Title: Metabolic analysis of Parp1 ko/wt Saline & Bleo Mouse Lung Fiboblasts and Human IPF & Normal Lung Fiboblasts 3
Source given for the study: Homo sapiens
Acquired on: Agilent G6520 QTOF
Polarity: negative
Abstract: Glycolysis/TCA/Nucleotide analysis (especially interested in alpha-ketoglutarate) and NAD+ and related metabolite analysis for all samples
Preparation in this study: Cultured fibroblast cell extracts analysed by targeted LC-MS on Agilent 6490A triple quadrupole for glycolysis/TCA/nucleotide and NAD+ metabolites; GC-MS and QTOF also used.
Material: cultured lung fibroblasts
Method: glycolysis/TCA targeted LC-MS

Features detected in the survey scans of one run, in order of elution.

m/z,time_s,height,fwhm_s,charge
263.047,7,1.2e3,15,-
449.098,8,6.2e2,9,-
262.062,11,6.8e2,20,-
299.000,11,6.6e2,11,-
194.904,12,6.9e2,9,-
982.288,12,6.6e2,10,-
181.007,14,6.2e2,31,-
347.011,15,7.9e2,14,-
235.182,16,7.8e2,9,-
709.940,16,6.4e2,12,-
253.218,18,1.0e3,6,-
429.007,18,6.3e2,18,-
303.231,19,9.2e2,46,-
960.970,19,6.9e2,11,-
142.021,19,6.0e2,19,-
345.006,19,6.0e2,12,-
606.998,19,5.8e2,24,-
151.050,21,1.0e3,23,-
150.934,21,9.8e2,84,-
340.989,21,7.3e2,17,-
279.230,21,6.8e2,13,-
277.040,21,6.3e2,8,-
709.949,21,6.1e2,7,-
481.962,22,8.4e2,18,-
380.985,22,5.8e2,15,-
174.990,24,1.2e3,7,-
723.492,25,6.2e2,17,-
151.054,26,1.6e3,15,-
387.014,26,7.1e2,9,-
253.217,27,1.3e3,32,-
142.019,28,5.7e2,46,-
235.179,29,8.6e2,25,-
223.019,29,8.4e2,6,-
171.099,29,7.1e2,6,-
299.000,29,6.5e2,11,-
796.029,30,7.4e2,9,-
269.242,30,6.8e2,14,-
258.923,30,5.8e2,6,-
709.941,31,8.1e2,18,-
116.072,33,6.8e2,71,-
248.044,34,1.0e3,12,-
303.228,34,9.1e2,11,-
340.999,34,6.7e2,25,-
345.009,34,6.1e2,7,-
469.947,35,7.2e2,16,-
725.518,35,7.0e2,27,-
197.062,35,6.8e2,13,-
345.089,35,6.5e2,15,-
174.992,36,8.1e2,9,-
293.178,36,6.9e2,17,-
884.017,36,6.7e2,8,-
158.080,36,5.7e2,6,-
684.594,37,6.9e2,13,1
177.040,37,6.9e2,14,-
435.078,39,8.0e2,19,-
684.600,39,7.6e2,39,1
194.903,39,6.5e2,32,-
1034.989,40,7.7e2,77,-
271.085,41,6.1e2,33,-
263.052,42,1.2e3,22,-
999.019,43,1.1e3,24,-
299.005,43,1.1e3,12,-
223.020,43,9.1e2,24,-
387.019,43,6.8e2,17,-
840.005,43,6.5e2,41,-
136.933,43,6.0e2,9,-
225.078,43,5.9e2,16,-
593.977,45,8.1e2,33,-
357.928,46,9.1e2,36,-
345.010,46,8.0e2,22,-
242.175,46,7.3e2,34,-
884.013,46,7.2e2,12,-
177.037,46,7.0e2,19,-
603.956,47,8.8e2,29,-
345.082,47,5.9e2,11,-
724.487,48,6.0e2,18,-
171.100,49,9.7e2,66,-
984.998,49,7.1e2,22,-
429.009,50,6.2e2,25,-
785.982,52,1.2e3,8,-
897.019,52,1.1e3,52,-
151.055,52,9.0e2,26,-
340.993,52,7.4e2,9,-
757.979,52,7.0e2,65,-
756.981,52,5.7e2,31,-
1046.007,53,1.1e3,95,1
174.991,53,9.0e2,14,-
1005.007,53,6.5e2,46,-
262.061,54,6.9e2,16,-
263.052,55,1.2e3,55,-
113.022,56,7.3e2,10,-
253.214,57,1.2e3,11,-
152.931,57,8.9e2,6,-
232.921,57,5.8e2,28,-
269.245,59,9.0e2,49,-
286.100,60,5.8e2,26,-
209.070,61,6.2e2,11,-
235.181,62,9.4e2,24,-
303.235,63,8.0e2,8,-
192.956,63,5.7e2,7,-
